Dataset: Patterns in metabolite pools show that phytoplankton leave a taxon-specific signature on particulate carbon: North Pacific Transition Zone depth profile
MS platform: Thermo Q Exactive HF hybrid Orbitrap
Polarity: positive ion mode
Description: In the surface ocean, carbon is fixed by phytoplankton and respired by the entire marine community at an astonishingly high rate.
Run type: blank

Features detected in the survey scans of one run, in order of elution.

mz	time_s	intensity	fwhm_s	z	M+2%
453.122	759	7.0e4	9	-	-
335.064	759	4.5e4	15	-	-
684.256	759	3.3e4	10	-	-
434.187	760	1.0e5	9	-	-
448.166	760	8.7e4	8	-	-
213.069	760	6.0e4	9	-	-
650.230	760	3.1e4	7	-	-
220.076	762	4.4e4	11	-	-
219.098	764	5.0e4	10	-	-
200.008	764	4.4e4	48	-	-
112.051	765	1.7e5	23	-	-
292.036	765	1.5e5	74	-	-
308.064	765	7.9e4	11	-	-
330.046	765	6.1e4	8	-	-
155.950	765	3.5e4	41	-	-
168.029	768	5.9e4	12	-	-
220.082	768	4.3e4	8	-	-
182.024	768	3.9e4	120	-	-
136.950	768	3.8e4	32	-	-
203.956	768	1.1e5	25	-	-
308.001	768	5.7e4	28	-	-
144.928	768	5.1e4	28	-	-
275.135	768	4.7e4	7	-	-
220.888	768	4.2e4	27	-	-
247.129	769	4.9e4	10	-	-
304.937	769	3.8e4	24	-	-
190.098	769	3.4e4	180	-	-
294.033	770	6.3e4	75	-	-
356.006	770	4.4e4	27	-	-
96.958	770	3.9e4	31	-	-
290.035	771	6.7e4	28	-	-
126.078	771	4.4e4	162	-	-
268.893	771	3.6e4	23	-	-
503.124	771	3.3e4	36	-	-
202.922	772	1.2e5	25	-	-
176.067	772	5.2e4	8	-	-
587.249	772	4.6e4	37	-	-
318.060	772	3.8e4	6	-	-
341.104	772	3.5e4	95	-	-
166.975	772	3.1e4	24	-	-
195.003	773	9.1e4	11	-	-
162.929	773	7.0e4	27	-	-
205.082	773	3.7e4	9	-	-
173.021	774	9.2e4	10	-	-
221.922	774	5.7e4	25	-	-
269.035	774	5.4e4	129	-	-
140.011	774	4.7e4	8	-	-
164.930	774	3.2e4	30	-	-
98.985	775	9.2e4	11	-	-
349.994	775	4.8e4	58	-	-
105.111	775	3.3e4	18	-	-
216.985	776	7.5e4	11	-	-
196.977	776	3.9e4	34	-	-
351.991	776	3.5e4	30	-	-
159.044	777	3.2e4	38	-	-
80.948	778	2.1e5	85	-	-
262.151	778	3.9e4	11	-	-
187.144	779	9.0e4	22	-	-
395.101	782	9.0e4	7	-	-
278.082	783	3.2e4	7	-	-
275.171	783	3.9e4	20	-	-
303.178	784	1.3e5	12	-	-
378.111	785	9.8e4	9	-	-
265.041	785	8.1e4	9	-	-
246.964	785	3.2e4	10	-	-
189.005	786	2.1e5	10	-	-
243.059	786	2.0e5	9	-	-
325.043	786	1.7e5	9	-	-
347.025	786	1.1e5	9	-	-
311.057	786	7.3e4	8	-	-
369.007	786	6.5e4	10	-	-
264.007	786	5.9e4	12	-	-
292.152	786	5.4e4	12	-	-
202.033	786	5.3e4	10	-	-
305.040	786	3.8e4	7	-	-
259.991	786	3.5e4	8	-	-
324.085	786	3.3e4	4	-	-
276.119	786	3.2e4	8	-	-
372.094	786	3.1e4	8	-	-
289.162	786	3.1e4	8	-	-
346.066	787	7.3e4	8	-	-
224.014	787	5.1e4	12	-	-
333.039	787	4.5e4	6	-	-
224.982	787	4.2e4	8	-	-
162.998	787	3.8e4	7	-	-
368.048	787	3.2e4	5	-	-
257.153	788	1.2e5	143	-	-
299.121	788	4.3e4	8	-	-
204.134	788	3.6e4	14	-	-
184.980	788	3.5e4	8	-	-
277.140	789	1.3e5	8	-	-
608.089	789	4.6e4	9	-	-
232.141	790	1.1e5	14	-	-
213.094	790	8.8e4	48	-	-
139.098	791	5.3e4	96	-	-
445.072	792	5.2e4	11	-	-
440.116	792	3.8e4	12	-	-
190.057	794	6.2e4	8	-	-
293.031	794	5.8e4	8	-	-
172.024	794	4.2e4	7	-	-
